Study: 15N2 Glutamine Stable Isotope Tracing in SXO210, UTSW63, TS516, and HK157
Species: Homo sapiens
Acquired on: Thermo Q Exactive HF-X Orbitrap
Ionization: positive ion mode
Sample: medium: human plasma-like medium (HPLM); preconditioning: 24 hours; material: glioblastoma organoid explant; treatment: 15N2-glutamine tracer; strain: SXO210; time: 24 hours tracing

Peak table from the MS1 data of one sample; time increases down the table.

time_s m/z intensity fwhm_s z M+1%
66 113.059 1.6e6 7 - -
66 376.318 1.5e6 6 - -
66 125.096 1.5e6 3 - -
66 198.148 1.4e6 5 - -
66 105.070 1.4e6 5 - -
66 155.106 1.3e6 6 - -
66 899.787 9.7e5 6 - -
66 680.477 9.3e5 6 - -
66 97.064 9.0e5 10 - -
66 874.784 7.8e5 5 - -
66 149.132 6.6e5 6 - -
66 210.184 5.8e5 7 - -
66 388.341 5.7e5 6 - -
66 802.272 4.6e5 6 - -
67 200.164 1.5e6 19 - -
67 536.163 1.5e6 6 1 48
67 193.158 1.5e6 12 - -
67 319.299 1.3e6 7 - -
67 186.148 1.3e6 7 - -
67 590.423 1.2e6 9 - -
67 272.257 1.2e6 7 - -
67 121.064 1.1e6 6 - -
67 256.226 1.1e6 9 - -
67 593.440 1.1e6 8 - -
67 250.177 1.0e6 11 - -
67 350.304 1.0e6 7 - -
67 366.299 8.9e5 8 - -
67 607.388 8.7e5 5 - -
67 434.779 8.1e5 5 - -
67 348.288 8.0e5 11 - -
67 370.331 7.9e5 8 - -
67 549.414 7.8e5 9 - -
67 320.255 6.3e5 6 - -
67 277.215 5.7e5 7 - -
67 181.122 5.6e5 8 - -
67 163.111 5.4e5 9 - -
67 496.420 4.1e5 7 - -
68 620.434 1.6e6 7 1 35
68 298.273 1.6e6 8 - -
68 211.168 1.5e6 16 - -
68 335.293 1.4e6 7 - -
68 278.246 1.4e6 9 - -
68 437.192 1.3e6 9 - -
68 281.266 1.1e6 8 - -
68 678.476 9.4e5 11 - -
68 368.315 9.2e5 7 - -
68 634.450 8.9e5 10 - -
68 123.080 8.5e5 10 - -
68 326.304 8.4e5 7 - -
68 372.273 8.4e5 8 - -
68 308.294 8.2e5 6 - -
68 175.147 8.1e5 9 - -
68 279.231 8.1e5 7 - -
68 324.288 7.9e5 8 - -
68 115.075 7.8e5 9 - -
68 460.325 7.7e5 9 - -
68 216.159 6.7e5 8 - -
68 816.640 6.7e5 16 - -
68 427.303 6.3e5 7 - -
68 310.237 6.2e5 7 - -
68 491.373 5.7e5 6 - -
68 212.164 5.2e5 19 - -
68 300.468 4.6e5 17 - -
68 512.414 4.1e5 8 - -
68 723.506 4.1e5 11 - -
68 660.487 3.7e5 19 - -
68 482.403 3.4e5 5 - -
69 527.400 1.2e6 7 2 79
69 123.116 1.1e6 7 - -
69 557.412 1.0e6 6 - -
69 840.640 8.5e5 15 - -
69 384.309 7.3e5 9 - -
69 505.387 6.3e5 10 - -
69 440.356 6.0e5 23 - -
69 798.597 5.6e5 32 - -
69 579.425 5.1e5 8 - -
69 848.554 5.0e5 17 - -
69 261.220 4.6e5 6 - -
69 600.466 4.4e5 6 - -
69 266.231 3.4e5 10 - -
70 738.540 1.3e6 19 - -
70 790.573 1.2e6 14 1 53
70 816.587 1.1e6 14 1 68
70 770.561 1.1e6 7 - -
70 578.373 1.1e6 16 - -
70 249.205 1.0e6 9 - -
70 571.426 9.6e5 10 2 49
70 820.522 9.5e5 12 - -
70 383.278 7.9e5 9 - -
70 791.539 7.7e5 18 - -
70 799.638 7.6e5 14 - -
70 484.382 7.6e5 11 - -
70 615.453 7.3e5 12 2 65
70 572.433 7.0e5 19 - -
70 504.351 6.6e5 11 - -
70 381.310 5.9e5 8 - -
70 778.537 5.8e5 17 - -
70 192.137 5.2e5 11 - -
70 458.346 4.7e5 14 - -
70 681.492 4.6e5 15 - -
70 100.075 4.4e5 15 - -
70 213.097 3.8e5 8 - -
72 749.530 1.0e6 19 - -
72 158.153 8.3e5 11 - -
72 190.146 8.3e5 23 - -
72 225.243 8.2e5 16 - -
72 637.465 8.0e5 12 - -
72 224.185 8.0e5 10 - -
72 616.459 7.2e5 6 - -
72 217.161 6.7e5 10 - -
72 703.506 5.1e5 8 - -
72 73.065 4.8e5 10 - -
72 860.613 4.2e5 11 - -
72 87.062 3.6e5 10 - -
72 84.730 3.3e5 8 - -
73 760.636 1.5e6 26 1 41
73 761.621 1.2e6 15 - -
73 760.195 9.4e5 16 3 141
73 830.566 9.2e5 14 - -
73 446.294 9.1e5 16 - -
73 392.291 8.2e5 12 - -
73 804.588 4.3e5 20 - -
73 426.429 4.0e5 32 - -
74 490.320 1.3e6 8 - -
74 774.634 1.1e6 16 1 50
74 288.288 1.1e6 12 - -
74 825.654 1.0e6 10 - -
74 81.393 8.2e5 9 - -
74 739.544 7.2e5 22 - -
74 81.617 6.5e5 7 - -
74 761.199 4.8e5 16 - -
74 548.377 4.5e5 12 - -
74 243.684 4.4e5 11 - -
74 614.556 3.6e5 24 - -
75 207.158 1.5e6 8 - -
75 190.143 1.3e6 14 - -
75 823.637 1.2e6 16 - -
75 534.346 1.2e6 11 - -
75 84.284 8.4e5 5 - -
75 484.281 8.4e5 17 - -
75 705.523 7.7e5 14 - -
75 643.378 7.4e5 7 - -
75 87.398 6.7e5 11 - -
75 609.522 6.6e5 12 - -
75 728.519 4.7e5 12 - -
75 87.622 4.4e5 14 - -
75 90.065 3.9e5 16 - -
75 346.330 3.5e5 23 - -
75 864.645 3.2e5 9 - -
75 87.174 2.5e5 7 - -
76 833.585 1.5e6 14 - -
76 720.551 1.3e6 18 1 64
76 720.588 1.3e6 19 - -
76 247.166 1.2e6 31 - -
76 728.557 1.1e6 23 1 75
76 772.524 1.0e6 10 - -
76 741.524 9.5e5 19 - -
76 742.535 8.6e5 17 - -
76 622.399 7.9e5 11 - -
76 155.154 7.0e5 12 - -
76 358.242 6.2e5 9 - -
76 666.425 5.0e5 10 - -
76 190.394 5.0e5 19 - -
76 761.983 4.5e5 7 - -
76 190.397 4.2e5 20 - -
76 858.598 4.2e5 7 - -
76 764.556 4.1e5 20 - -
77 814.628 1.5e6 16 1 72
77 679.435 8.7e5 23 1 34
77 251.184 7.0e5 10 - -
77 625.517 5.9e5 49 - -
77 770.508 5.3e5 9 - -
77 808.618 4.9e5 20 - -
77 221.083 3.5e5 20 - -
78 585.372 1.3e6 20 - -
78 745.555 1.3e6 22 - -
78 613.554 9.9e5 23 - -
78 402.268 9.1e5 11 - -
78 702.541 8.0e5 18 1 45
78 730.571 6.5e5 18 1 55
78 356.351 5.1e5 20 - -
80 652.410 6.3e5 17 - -
80 123.080 5.7e5 10 - -
80 370.366 4.8e5 12 - -
80 806.602 4.2e5 19 - -
80 173.132 3.7e5 7 - -
80 416.226 3.3e5 10 - -
80 115.075 3.0e5 10 - -
80 578.520 2.7e5 12 - -
81 790.536 1.2e6 24 - -
81 708.543 1.0e6 20 - -
81 678.505 1.0e6 15 - -
81 293.190 9.4e5 9 - -
81 612.541 6.4e5 17 - -
81 174.148 5.6e5 12 - -
81 839.535 5.3e5 20 - -
81 721.591 5.0e5 18 - -
81 379.248 4.0e5 8 - -
81 260.148 3.5e5 12 - -
81 445.287 3.2e5 8 - -
81 722.505 3.1e5 10 - -
82 314.340 6.9e5 17 - -
82 421.283 6.5e5 10 - -
82 816.646 4.2e5 10 - -
82 556.440 3.7e5 8 - -
82 299.161 2.9e5 8 - -
82 165.112 2.5e5 11 - -
82 77.871 2.3e5 7 - -
83 760.970 6.0e5 19 - -
83 571.426 5.4e5 7 - -
83 586.376 4.8e5 10 - -
83 163.147 3.5e5 16 - -
84 564.357 1.2e6 14 1 42
84 325.247 7.0e5 16 - -
84 707.595 5.9e5 41 - -
84 716.521 4.0e5 14 - -
84 817.589 3.3e5 7 - -
85 608.382 1.1e6 15 1 28
85 815.694 6.3e5 20 1 61
85 760.202 5.2e5 10 - -
85 743.541 5.0e5 18 - -
85 193.143 4.8e5 14 - -
85 374.362 3.1e5 8 - -
85 227.127 2.6e5 12 - -
86 510.450 1.2e6 17 1 37
86 811.667 1.1e6 23 1 55
86 785.650 6.1e5 12 - -
86 185.076 3.9e5 16 - -
86 210.169 3.0e5 8 - -
86 328.320 2.9e5 20 - -
86 616.461 2.8e5 16 - -
87 512.466 6.2e5 25 - -
87 156.138 5.1e5 11 - -
87 415.252 3.4e5 16 - -
87 639.568 3.1e5 7 - -
87 278.247 2.9e5 6 - -
89 506.419 6.9e5 19 1 43
89 752.519 2.6e5 11 - -
90 500.372 6.0e5 10 - -
90 466.387 5.6e5 18 - -
90 757.620 5.0e5 14 - -
90 339.288 4.7e5 23 - -
90 787.666 4.0e5 29 - -
90 760.979 3.9e5 11 - -
91 274.273 1.4e6 15 - -
91 146.980 1.1e6 7 - -
91 468.403 9.3e5 16 - -
91 105.042 6.8e5 12 - -
91 354.408 6.0e5 28 - -
91 371.226 5.4e5 12 - -
91 971.671 2.2e5 5 - -
92 327.200 9.3e5 12 - -
92 745.619 6.7e5 22 - -
92 759.635 6.2e5 12 - -
92 389.256 5.3e5 14 - -
92 124.999 5.0e5 36 - -
92 290.268 5.0e5 24 - -
92 508.435 4.3e5 14 - -
92 286.309 4.1e5 14 - -
92 678.560 3.9e5 18 - -
92 300.469 3.7e5 22 - -
92 104.107 3.1e5 22 - -
92 652.535 3.0e5 18 - -
93 463.330 4.9e5 10 - -
93 788.666 3.7e5 14 - -
93 186.112 2.9e5 14 - -
94 628.535 1.5e6 31 - -
94 163.122 1.3e6 14 - -
94 655.564 7.6e5 25 - -
94 446.237 3.0e5 11 - -
94 396.331 2.5e5 26 - -
95 651.533 7.1e5 34 - -
95 904.589 6.9e5 24 - -
95 272.257 4.7e5 20 - -
95 776.608 3.1e5 11 - -
95 275.277 3.0e5 7 - -
95 77.872 2.4e5 12 - -
97 816.568 3.8e5 6 - -
97 207.123 3.5e5 11 - -
97 257.178 3.0e5 6 - -
98 428.400 5.4e5 6 - -
98 653.548 5.2e5 23 - -
98 140.010 4.1e5 23 - -
98 143.117 3.9e5 8 - -
98 888.566 3.3e5 11 - -
99 690.560 5.5e5 32 - -
99 104.070 4.9e5 20 - -
99 905.593 3.1e5 14 - -
99 277.104 3.1e5 8 - -
99 113.596 2.9e5 14 - -
99 258.278 2.7e5 17 - -
100 132.101 1.5e6 24 - -
100 841.577 1.1e6 18 - -
100 677.557 9.8e5 24 - -
100 426.341 7.7e5 8 - -
100 261.130 7.7e5 11 - -
100 725.555 6.9e5 17 - -
100 793.556 5.7e5 12 - -
100 528.667 3.5e5 14 - -
100 81.288 3.4e5 17 - -
100 805.554 2.8e5 8 - -
101 818.604 8.3e5 15 - -
101 428.345 7.4e5 18 - -
101 99.055 3.6e5 34 - -
101 221.084 2.2e5 9 - -
102 676.544 1.0e6 31 - -
102 225.245 8.0e5 9 - -
102 133.085 6.0e5 10 - -
102 599.501 5.2e5 24 - -
102 130.086 3.8e5 10 - -
102 792.497 3.8e5 15 - -
102 454.569 2.8e5 20 - -
103 298.346 1.4e6 25 - -
103 701.557 1.3e6 28 1 50
103 603.533 9.6e5 27 1 52
103 472.340 8.7e5 25 - -
103 172.096 7.3e5 14 - -
103 367.283 6.7e5 28 - -
103 785.488 3.5e5 11 - -
104 629.549 1.4e6 29 1 54
104 481.407 1.1e6 28 - -
104 107.092 9.7e5 27 - -
104 426.193 8.3e5 23 - -
104 767.540 8.1e5 17 - -
104 78.173 4.0e5 27 - -
106 426.339 1.4e6 12 - -
106 689.557 1.4e6 32 - -
106 426.379 1.0e6 27 - -
106 577.518 8.8e5 25 1 53
106 426.519 7.1e5 33 - -
106 371.100 6.5e5 15 - -
106 230.247 6.3e5 28 - -
106 438.356 5.8e5 28 - -
106 300.469 5.2e5 37 - -
106 587.557 4.1e5 8 - -
106 151.115 3.5e5 39 - -
107 195.058 1.2e6 11 - -
107 815.561 1.1e6 31 - -
107 815.695 6.7e5 22 - -
107 887.561 5.5e5 20 - -
107 428.422 4.6e5 27 - -
107 107.342 3.1e5 11 - -
108 225.248 1.5e6 18 - -
108 441.375 8.1e5 26 - -
109 630.523 7.3e5 16 - -
109 656.567 2.9e5 9 - -
110 634.554 1.4e6 10 - -
110 151.032 1.0e6 10 - -
110 428.211 9.2e5 31 3 123
111 658.553 8.5e5 9 - -
111 792.563 8.5e5 6 - -
111 446.325 8.2e5 26 - -
111 606.523 6.7e5 18 - -
111 106.588 6.1e5 32 - -
111 283.282 4.2e5 19 - -
111 730.572 3.9e5 20 - -
111 420.310 3.8e5 23 - -
112 428.535 1.1e6 32 - -
112 788.541 8.8e5 20 1 42
112 568.338 5.3e5 20 - -
112 403.350 4.8e5 26 - -
112 428.445 4.7e5 18 - -
112 570.354 2.9e5 10 - -
112 107.343 2.8e5 8 - -
114 612.569 8.9e5 26 - -
114 426.523 8.8e5 24 - -
114 107.093 8.1e5 26 - -
114 225.251 4.3e5 7 - -
114 299.349 3.8e5 20 - -
115 546.353 1.1e6 25 - -
115 400.361 1.0e6 26 - -
115 341.268 9.9e5 28 - -
115 400.191 7.2e5 32 - -
115 816.570 6.5e5 16 - -
115 106.589 6.4e5 25 - -
115 635.557 5.0e5 26 - -
115 572.370 4.6e5 11 - -
115 100.085 4.6e5 29 - -
115 783.606 4.5e5 22 - -
115 332.169 3.4e5 7 - -
115 326.377 2.4e5 7 - -
116 300.289 9.2e5 26 - -
116 114.037 8.9e5 9 - -
116 584.538 6.6e5 20 - -
116 77.861 3.2e5 65 - -
117 400.325 1.4e6 14 - -
117 166.097 1.3e6 29 - -
117 105.042 8.8e5 6 - -
117 130.159 7.3e5 10 - -
117 466.388 5.1e5 7 - -
117 357.087 4.4e5 11 - -
117 613.573 3.9e5 15 - -
117 458.346 2.5e5 11 - -
118 173.078 1.3e6 12 - -
118 426.196 7.4e5 26 - -
118 352.131 7.0e5 11 - -
118 400.492 6.8e5 27 - -
118 812.671 4.9e5 15 - -
118 189.052 4.0e5 8 - -
118 133.085 3.5e5 7 - -
